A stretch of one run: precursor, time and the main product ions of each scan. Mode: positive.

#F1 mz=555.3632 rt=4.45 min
159.066 / 4.1
172.078 / 3.3
180.079 / 2.0
198.091 / 3.2
227.063 / 2.0
254.153 / 2.2
270.186 / 81.4
271.187 / 12.2
272.190 / 3.0
286.181 / 100.0
287.186 / 22.0
288.196 / 2.1
298.105 / 2.1
325.172 / 3.4
335.237 / 2.2
380.977 / 2.4
438.191 / 2.0
481.033 / 2.5

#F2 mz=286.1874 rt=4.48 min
129.070 / 2.6
130.067 / 3.6
132.048 / 2.5
146.061 / 7.0
156.081 / 8.1
158.061 / 19.2
159.069 / 30.9
160.074 / 6.7
162.056 / 14.4
168.081 / 2.6
170.067 / 4.5
171.068 / 6.2
172.077 / 16.7
173.082 / 3.6
174.055 / 7.2
175.062 / 6.2
176.071 / 8.5
177.047 / 2.6
182.094 / 2.4
183.070 / 29.4
184.077 / 100.0
185.083 / 26.9
186.062 / 14.1
188.072 / 7.0
196.077 / 2.4
197.084 / 4.7
198.093 / 98.7
199.096 / 14.5
200.094 / 2.5
202.085 / 3.4
212.108 / 14.8
226.124 / 11.3
240.139 / 12.6
241.144 / 2.6
254.155 / 2.7
268.170 / 6.1

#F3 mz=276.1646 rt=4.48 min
130.071 / 2.7
133.051 / 2.0
146.062 / 14.8
147.069 / 10.0
174.051 / 2.2
175.064 / 79.6
176.068 / 16.1
178.055 / 3.0
188.071 / 31.8
189.080 / 9.3
190.082 / 2.2
202.087 / 21.3
203.094 / 3.2
230.121 / 5.1
274.182 / 100.0
276.162 / 44.0

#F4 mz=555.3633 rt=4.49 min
86.102 / 6.0
144.081 / 10.4
161.081 / 5.7
173.083 / 5.5
175.059 / 6.3
210.085 / 5.5
225.089 / 6.8
229.162 / 8.1
244.132 / 7.8
270.186 / 51.2
271.194 / 3.9
272.191 / 9.4
274.185 / 6.5
286.181 / 100.0
287.189 / 22.4
294.781 / 6.8
301.981 / 10.2
317.017 / 6.0
319.234 / 7.6
456.730 / 7.0
515.242 / 6.3
523.960 / 6.8
547.196 / 6.3

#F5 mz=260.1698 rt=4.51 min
146.062 / 8.4
147.068 / 11.3
148.072 / 1.0
158.060 / 1.3
175.065 / 45.8
176.069 / 7.0
186.057 / 15.7
187.061 / 2.5
188.072 / 15.2
189.077 / 2.7
202.087 / 1.5
203.086 / 1.1
258.152 / 8.5
260.167 / 100.0

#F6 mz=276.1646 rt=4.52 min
130.064 / 2.2
146.063 / 10.0
147.069 / 11.0
148.076 / 2.8
159.066 / 2.9
174.057 / 5.0
175.063 / 88.1
176.068 / 14.6
188.074 / 18.7
189.077 / 4.7
202.088 / 12.5
203.093 / 2.7
231.125 / 2.0
273.204 / 6.3
274.183 / 100.0
276.163 / 15.9

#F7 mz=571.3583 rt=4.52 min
159.067 / 7.8
162.061 / 2.8
172.078 / 3.4
173.092 / 3.7
184.078 / 4.1
202.088 / 4.9
270.186 / 24.1
271.196 / 3.7
272.212 / 4.8
284.199 / 11.7
285.215 / 9.6
286.183 / 100.0
287.187 / 25.2
288.199 / 3.7
300.197 / 11.6
307.020 / 3.5
324.024 / 4.8
381.139 / 3.8
391.134 / 4.2
502.018 / 3.4
523.260 / 3.9
548.714 / 5.9

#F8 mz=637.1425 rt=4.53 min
125.103 / 8.1
146.047 / 8.7
171.135 / 15.0
185.083 / 8.4
189.155 / 8.4
201.147 / 8.1
233.126 / 8.1
237.074 / 9.6
258.152 / 32.4
260.170 / 100.0
261.176 / 14.7
274.946 / 9.9
275.115 / 10.5
275.951 / 10.8
276.925 / 9.6
289.001 / 12.6
290.982 / 9.9
292.945 / 9.6
293.935 / 8.7
294.938 / 50.1
295.938 / 8.4
302.026 / 8.1
307.027 / 11.1
333.984 / 40.2
335.004 / 8.4
336.312 / 10.8
340.181 / 8.1
351.999 / 13.2
377.985 / 9.3
415.109 / 8.7
492.110 / 8.7
534.076 / 15.3
535.074 / 8.7
536.087 / 44.1
537.096 / 39.0
538.083 / 15.0

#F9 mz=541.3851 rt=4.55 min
270.189 / 100.0
271.191 / 12.6
272.204 / 69.5
273.207 / 8.7

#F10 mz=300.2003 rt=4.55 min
105.035 / 6.9
116.048 / 6.9
130.071 / 9.1
146.064 / 13.0
156.072 / 11.6
158.058 / 5.8
159.071 / 51.5
160.075 / 22.0
162.057 / 38.0
167.082 / 9.6
172.077 / 45.2
173.091 / 8.5
174.087 / 9.4
175.063 / 14.6
176.072 / 37.7
182.103 / 6.1
183.066 / 14.3
184.076 / 14.9
186.082 / 10.2
188.069 / 8.3
190.129 / 7.4
196.078 / 13.5
198.095 / 12.1
200.081 / 8.0
210.095 / 9.4
212.107 / 21.8
216.101 / 20.1
217.106 / 12.1
218.106 / 7.2
226.133 / 6.3
228.140 / 6.1
230.070 / 6.3
254.159 / 7.2
254.804 / 6.1
282.184 / 11.8
300.197 / 100.0

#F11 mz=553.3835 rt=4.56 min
97.103 / 8.1
197.082 / 8.4
200.082 / 9.7
259.054 / 5.1
270.185 / 68.1
271.191 / 8.9
272.201 / 89.2
273.207 / 27.3
274.217 / 5.7
283.189 / 5.9
284.202 / 100.0
285.210 / 16.2
286.199 / 20.8
287.170 / 7.8
288.199 / 8.1
294.212 / 9.2
295.021 / 6.2

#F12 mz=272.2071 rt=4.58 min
158.062 / 0.9
159.070 / 34.0
160.073 / 5.1
168.083 / 1.3
172.078 / 22.0
173.083 / 4.3
175.064 / 1.1
184.077 / 10.9
185.084 / 6.2
186.092 / 3.4
198.092 / 0.7
270.189 / 13.2
272.205 / 100.0

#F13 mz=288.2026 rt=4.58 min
130.066 / 1.0
144.045 / 1.1
158.062 / 4.2
159.070 / 41.2
160.073 / 5.1
162.057 / 10.3
163.060 / 1.3
172.077 / 12.6
173.083 / 2.2
175.065 / 1.6
176.071 / 2.0
184.076 / 0.8
186.093 / 12.8
187.097 / 1.8
200.109 / 1.5
214.123 / 2.0
228.140 / 0.9
242.155 / 0.8
270.187 / 2.5
288.200 / 100.0

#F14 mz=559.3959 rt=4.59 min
270.186 / 23.8
271.190 / 5.1
272.202 / 89.7
273.205 / 19.0
288.198 / 100.0
289.201 / 10.9

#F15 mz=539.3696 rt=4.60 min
92.034 / 9.3
149.050 / 5.6
168.113 / 9.7
172.078 / 5.0
173.094 / 6.0
221.935 / 5.6
257.241 / 5.8
260.169 / 6.5
268.286 / 4.8
270.186 / 100.0
271.190 / 20.9
272.205 / 66.5
273.210 / 16.6
274.217 / 4.3
284.212 / 7.6
288.205 / 5.8
288.998 / 5.2
289.199 / 7.1
292.149 / 10.8
301.173 / 6.3
311.188 / 4.1
325.736 / 9.5
377.007 / 5.2
401.207 / 12.1
444.485 / 5.4
445.776 / 8.9
454.254 / 4.5
496.691 / 5.8
496.861 / 4.3

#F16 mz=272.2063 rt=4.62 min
130.068 / 0.7
146.061 / 1.3
147.068 / 1.2
159.069 / 19.8
160.072 / 3.9
162.058 / 0.5
168.078 / 1.1
170.062 / 0.7
172.076 / 15.1
173.082 / 2.9
175.064 / 4.7
176.065 / 1.4
184.077 / 15.0
185.082 / 10.7
186.088 / 3.1
188.069 / 1.8
198.090 / 2.1
199.099 / 0.5
270.187 / 13.9
272.203 / 100.0

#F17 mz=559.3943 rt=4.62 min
162.056 / 3.2
270.187 / 22.2
271.187 / 5.9
272.202 / 59.0
273.206 / 10.7
274.183 / 2.0
288.196 / 100.0
289.201 / 12.4

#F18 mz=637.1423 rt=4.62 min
169.969 / 6.4
175.064 / 14.6
213.098 / 5.5
260.165 / 75.4
261.168 / 15.6
277.923 / 4.7
288.204 / 7.1
289.013 / 5.4
292.979 / 5.5
293.945 / 5.4
294.255 / 5.7
294.941 / 52.2
295.950 / 11.4
296.936 / 11.4
302.990 / 6.4
312.954 / 15.8
314.955 / 8.6
320.972 / 5.2
332.988 / 4.9
333.992 / 10.1
334.724 / 6.7
334.994 / 7.7
339.064 / 4.7
364.257 / 4.7
378.989 / 5.0
393.102 / 5.4
395.989 / 6.7
415.100 / 6.4
425.923 / 4.7
459.094 / 17.5
465.985 / 5.4
535.067 / 6.4
536.083 / 100.0
537.096 / 15.6
539.154 / 5.0
559.144 / 8.9

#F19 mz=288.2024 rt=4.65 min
130.064 / 0.9
158.062 / 2.8
159.070 / 40.4
160.073 / 4.0
162.057 / 12.0
163.059 / 1.4
172.077 / 12.6
173.080 / 2.1
175.064 / 3.8
176.071 / 2.6
184.078 / 1.0
186.094 / 13.0
187.096 / 1.4
188.072 / 0.9
200.107 / 1.7
214.122 / 1.4
270.188 / 3.1
286.181 / 3.8
288.199 / 100.0

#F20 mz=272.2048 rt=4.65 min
118.076 / 0.8
130.067 / 1.9
131.070 / 0.9
134.051 / 0.8
146.059 / 2.6
147.067 / 4.5
148.076 / 0.9
158.060 / 1.6
159.070 / 27.5
160.076 / 5.0
161.066 / 0.7
162.060 / 2.2
168.081 / 4.3
172.076 / 26.7
173.080 / 3.4
174.073 / 2.1
175.064 / 27.0
176.066 / 1.4
177.052 / 1.4
184.076 / 17.5
185.083 / 15.9
186.084 / 3.8
188.071 / 6.8
189.079 / 3.4
198.096 / 2.0
199.080 / 1.1
200.082 / 1.6
202.092 / 1.1
207.075 / 0.7
208.058 / 0.7
228.140 / 1.3
232.941 / 1.1
243.058 / 0.7
256.169 / 0.9
270.187 / 21.6
272.201 / 100.0

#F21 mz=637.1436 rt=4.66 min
175.064 / 24.5
188.070 / 7.6
189.058 / 5.2
217.109 / 7.0
227.207 / 8.7
250.155 / 6.7
260.167 / 87.4
260.986 / 5.1
261.168 / 11.3
276.929 / 6.2
289.012 / 7.3
290.009 / 5.2
292.943 / 5.4
293.940 / 7.6
294.943 / 68.4
296.935 / 5.1
307.022 / 19.2
308.027 / 4.9
312.955 / 21.7
313.983 / 5.2
314.989 / 5.5
322.005 / 6.9
333.990 / 19.1
335.006 / 4.7
378.059 / 5.5
432.129 / 5.2
459.100 / 5.1
492.107 / 14.1
493.103 / 6.0
503.104 / 4.8
534.084 / 14.1
536.087 / 100.0
537.094 / 32.3
538.085 / 9.2
539.094 / 4.7
559.170 / 4.9

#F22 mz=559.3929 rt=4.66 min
162.053 / 4.3
174.057 / 4.5
199.082 / 5.4
245.134 / 6.4
251.043 / 4.6
265.121 / 3.9
270.185 / 34.1
271.189 / 9.1
272.202 / 20.7
273.187 / 4.8
274.182 / 7.1
286.178 / 17.3
287.189 / 2.7
288.198 / 100.0
289.201 / 21.6
294.004 / 4.3
297.688 / 3.6
300.184 / 4.8
300.963 / 4.1
304.189 / 3.6
307.014 / 4.3
326.104 / 5.9
326.208 / 5.5
365.097 / 4.1
387.148 / 3.4
473.154 / 5.0
492.976 / 4.1

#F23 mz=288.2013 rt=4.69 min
116.052 / 1.1
118.064 / 1.7
119.075 / 1.3
129.070 / 1.4
130.067 / 1.3
132.045 / 2.3
146.062 / 16.9
147.067 / 2.7
158.059 / 4.7
159.069 / 32.8
160.072 / 5.7
161.052 / 1.3
162.057 / 16.1
163.055 / 2.1
172.077 / 12.6
173.083 / 2.7
174.058 / 5.5
175.065 / 32.1
176.072 / 6.8
183.081 / 1.0
184.075 / 3.0
186.083 / 15.8
187.069 / 1.8
188.070 / 10.0
189.077 / 4.9
192.066 / 1.4
198.098 / 1.6
200.074 / 1.1
202.086 / 2.9
203.091 / 1.0
214.119 / 1.7
228.139 / 1.0
230.115 / 1.1
270.193 / 2.4
286.184 / 32.0
288.198 / 100.0

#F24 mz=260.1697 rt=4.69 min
92.058 / 0.9
133.054 / 0.9
146.060 / 7.2
147.067 / 9.5
148.072 / 0.9
159.070 / 3.0
163.061 / 0.9
172.078 / 1.4
174.060 / 2.0
175.062 / 41.3
176.070 / 7.1
177.068 / 1.0
186.055 / 9.2
187.062 / 3.0
188.072 / 8.5
189.077 / 2.3
190.085 / 1.1
214.147 / 0.9
258.153 / 6.2
260.167 / 100.0

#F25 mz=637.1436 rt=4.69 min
146.062 / 6.0
175.063 / 11.8
188.072 / 6.0
189.076 / 3.2
230.109 / 3.1
260.166 / 86.6
261.170 / 12.8
275.927 / 4.4
276.931 / 13.2
284.975 / 4.0
289.004 / 8.6
290.982 / 6.5
293.935 / 6.9
294.941 / 61.8
295.950 / 14.8
296.936 / 4.7
307.021 / 14.2
308.024 / 4.2
312.952 / 12.6
313.949 / 3.2
321.008 / 4.6
331.999 / 3.3
333.991 / 13.4
334.988 / 6.6
378.992 / 3.6
415.114 / 4.0
459.108 / 9.8
492.111 / 10.5
534.092 / 8.4
535.089 / 3.4
536.088 / 100.0
537.094 / 25.2
538.092 / 7.3
559.167 / 8.0
561.146 / 3.8
637.142 / 4.6

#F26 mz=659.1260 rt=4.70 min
168.009 / 5.4
169.040 / 4.9
177.115 / 4.1
197.048 / 28.9
199.055 / 3.9
210.055 / 9.5
211.066 / 3.9
215.057 / 10.5
229.124 / 3.4
239.090 / 9.8
242.036 / 4.9
250.761 / 5.7
252.166 / 3.5
257.109 / 4.6
262.007 / 5.7
262.120 / 6.1
272.173 / 3.7
281.139 / 100.0
282.148 / 29.4
296.919 / 3.9
299.142 / 5.4
307.031 / 4.7
309.022 / 5.1
315.104 / 12.5
335.007 / 3.5
349.067 / 5.1
377.131 / 5.7
383.183 / 4.2
392.990 / 5.4
418.981 / 8.1
419.986 / 3.9
446.235 / 4.6
513.306 / 3.5
548.177 / 4.6
571.247 / 3.9
659.116 / 6.2

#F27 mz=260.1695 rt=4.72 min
95.048 / 1.1
130.074 / 1.2
133.057 / 1.6
146.061 / 11.3
147.068 / 11.1
148.073 / 1.5
159.062 / 2.5
161.049 / 1.0
162.056 / 2.4
172.077 / 1.9
174.059 / 1.7
175.064 / 49.0
176.066 / 9.1
177.071 / 1.8
186.055 / 15.9
187.060 / 2.7
188.072 / 11.1
189.080 / 1.9
190.082 / 1.4
200.079 / 1.3
201.066 / 1.2
202.092 / 1.9
203.086 / 1.7
258.157 / 9.5
260.166 / 100.0

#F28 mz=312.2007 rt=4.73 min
83.084 / 4.7
130.064 / 3.9
132.076 / 4.1
146.062 / 5.0
150.064 / 2.4
155.063 / 2.3
156.086 / 5.6
158.066 / 2.5
159.070 / 24.8
162.053 / 12.8
172.083 / 9.1
173.084 / 4.6
174.066 / 4.2
175.059 / 5.5
176.071 / 11.9
183.073 / 13.9
184.077 / 100.0
185.083 / 48.2
186.086 / 4.8
188.074 / 8.1
196.075 / 28.9
197.083 / 8.1
198.096 / 15.5
199.100 / 5.5
210.095 / 3.9
210.169 / 2.4
211.103 / 4.3
214.079 / 2.7
217.073 / 8.0
224.111 / 5.0
226.142 / 3.0
228.121 / 3.0
238.126 / 4.6
266.150 / 2.5
290.909 / 3.6
294.183 / 5.0

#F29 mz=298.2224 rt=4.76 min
130.066 / 1.1
158.062 / 2.0
159.070 / 40.1
160.074 / 7.2
172.078 / 47.4
173.083 / 10.4
183.071 / 2.5
184.077 / 6.2
185.083 / 2.5
186.091 / 4.5
196.078 / 1.5
197.084 / 1.3
198.092 / 3.7
199.099 / 1.0
200.107 / 1.3
210.093 / 5.2
211.099 / 1.2
212.107 / 1.3
224.111 / 1.1
296.202 / 18.3
298.220 / 100.0

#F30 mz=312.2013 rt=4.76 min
89.038 / 3.6
130.064 / 2.5
132.044 / 2.2
146.062 / 5.1
156.078 / 3.2
157.077 / 2.5
158.059 / 6.3
159.069 / 24.7
160.072 / 4.6
162.056 / 13.5
167.067 / 3.0
172.077 / 9.8
174.057 / 3.0
175.064 / 6.6
176.070 / 8.5
183.070 / 9.4
184.077 / 100.0
185.083 / 33.8
186.086 / 11.0
188.074 / 4.7
196.077 / 20.8
197.080 / 4.1
198.091 / 10.9
199.097 / 7.2
200.081 / 3.8
202.087 / 4.1
209.093 / 2.7
210.091 / 9.7
214.091 / 2.2
216.102 / 4.1
217.073 / 3.0
224.109 / 10.3
238.123 / 3.7
294.182 / 3.3
312.198 / 21.5

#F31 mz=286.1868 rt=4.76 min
118.062 / 4.6
133.054 / 5.5
146.062 / 51.5
147.068 / 18.7
156.073 / 3.2
158.058 / 5.4
159.070 / 53.2
160.066 / 9.5
162.057 / 12.2
168.080 / 3.2
172.077 / 33.9
173.085 / 5.2
174.053 / 19.2
175.064 / 64.8
176.069 / 12.5
183.061 / 4.1
184.078 / 34.3
185.081 / 19.0
186.063 / 19.2
187.092 / 8.0
188.073 / 35.8
189.077 / 9.0
198.098 / 8.8
199.099 / 2.9
200.076 / 3.8
201.075 / 4.4
202.086 / 4.7
210.095 / 3.0
212.104 / 5.0
214.089 / 5.2
215.095 / 4.8
237.742 / 3.1
241.135 / 3.2
254.153 / 3.2
284.199 / 57.8
286.189 / 100.0

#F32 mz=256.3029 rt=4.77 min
146.066 / 11.4
158.061 / 5.2
174.057 / 4.4
175.064 / 17.2
186.057 / 100.0
187.056 / 8.5
187.141 / 6.2
188.083 / 2.7
189.081 / 8.3
200.067 / 6.6
201.075 / 4.6
210.992 / 4.2
216.105 / 4.4
231.047 / 5.4
239.179 / 6.8
240.146 / 8.3

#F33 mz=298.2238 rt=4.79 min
158.060 / 2.2
159.070 / 52.0
160.074 / 6.0
172.078 / 59.4
173.083 / 13.9
174.085 / 1.3
184.076 / 4.0
185.082 / 2.0
186.092 / 3.6
198.092 / 3.6
199.099 / 1.8
298.221 / 100.0

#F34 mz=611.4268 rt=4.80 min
172.075 / 2.4
296.200 / 6.0
298.218 / 100.0
299.221 / 15.1
300.231 / 2.4
314.213 / 68.9
315.218 / 11.8
446.719 / 2.0

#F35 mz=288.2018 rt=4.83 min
130.066 / 0.6
146.062 / 2.7
147.068 / 3.9
159.068 / 1.5
172.077 / 0.8
175.065 / 22.3
176.068 / 3.7
188.072 / 7.3
189.076 / 1.8
202.084 / 0.8
286.215 / 4.2
288.199 / 100.0

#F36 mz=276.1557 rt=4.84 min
67.059 / 5.3
132.048 / 7.5
146.065 / 7.7
147.071 / 13.7
148.071 / 6.5
159.073 / 5.2
165.056 / 5.3
175.064 / 93.0
176.065 / 3.5
178.057 / 7.3
188.073 / 21.3
189.081 / 9.7
190.076 / 6.2
191.070 / 4.8
198.094 / 4.3
202.091 / 19.0
203.079 / 5.7
216.105 / 6.8
235.164 / 5.0
245.100 / 3.3
266.295 / 3.2
273.194 / 6.5
274.181 / 100.0

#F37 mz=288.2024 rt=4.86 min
133.052 / 0.7
146.062 / 3.1
147.069 / 4.2
159.068 / 1.2
172.080 / 0.8
174.056 / 0.9
175.065 / 32.8
176.069 / 3.8
188.073 / 8.4
189.077 / 2.0
202.087 / 1.0
286.213 / 2.9
288.200 / 100.0

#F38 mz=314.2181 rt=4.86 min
130.061 / 7.5
132.040 / 7.0
146.055 / 5.3
158.061 / 38.5
159.069 / 100.0
160.075 / 29.7
161.072 / 5.7
162.057 / 31.3
172.076 / 79.9
173.079 / 13.8
174.055 / 12.4
175.065 / 27.0
176.070 / 19.9
183.069 / 16.5
184.077 / 31.8
185.081 / 17.3
186.092 / 16.3
188.075 / 18.4
189.080 / 6.2
196.073 / 13.8
197.087 / 7.0
198.091 / 14.3
202.085 / 17.5
210.091 / 15.2
212.105 / 9.7
216.102 / 16.8
224.105 / 6.9
225.112 / 4.1
226.123 / 17.5
230.117 / 15.6
238.122 / 3.5
240.137 / 7.5
268.171 / 5.7
294.186 / 3.3
296.200 / 20.7
297.204 / 3.6

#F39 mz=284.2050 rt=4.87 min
130.064 / 4.3
146.062 / 21.7
147.069 / 36.3
157.053 / 4.3
158.005 / 4.0
158.061 / 5.0
159.067 / 27.4
160.046 / 3.8
168.080 / 17.4
172.079 / 19.7
173.073 / 4.8
174.060 / 18.7
175.063 / 93.2
176.075 / 15.8
184.075 / 41.1
184.182 / 3.5
185.087 / 14.4
186.059 / 56.4
187.056 / 5.3
188.074 / 20.7
189.077 / 14.1
192.173 / 5.1
198.098 / 5.1
199.066 / 12.9
202.079 / 4.6
212.104 / 9.6
214.080 / 5.3
217.034 / 4.8
230.109 / 3.3
232.979 / 3.1
238.115 / 5.0
244.133 / 4.3
260.143 / 3.5
266.150 / 3.6
282.180 / 7.8
284.204 / 100.0

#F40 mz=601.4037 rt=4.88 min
135.120 / 3.4
159.065 / 2.8
162.056 / 3.6
166.086 / 4.2
172.078 / 2.9
174.057 / 3.8
184.061 / 3.1
185.083 / 3.8
200.118 / 3.5
231.212 / 3.1
244.133 / 4.5
266.129 / 2.9
283.166 / 5.6
286.188 / 4.2
287.218 / 3.4
288.194 / 10.5
288.273 / 2.7
289.206 / 4.9
296.201 / 4.5
298.218 / 9.8
302.219 / 2.2
311.188 / 3.1
312.196 / 13.4
313.193 / 4.2
314.211 / 100.0
315.210 / 15.9
316.214 / 7.5
316.289 / 4.5
333.186 / 3.9
357.187 / 2.7
378.134 / 3.1
468.217 / 2.9
493.726 / 3.2

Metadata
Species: Pseudomonas aeruginosa
Mass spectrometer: microTOF LC
This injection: extract: ethyl acetate/methanol; genotype: transposon insertion mutant from library; strain: PA14
Title: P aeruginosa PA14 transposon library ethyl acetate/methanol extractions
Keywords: proteomics
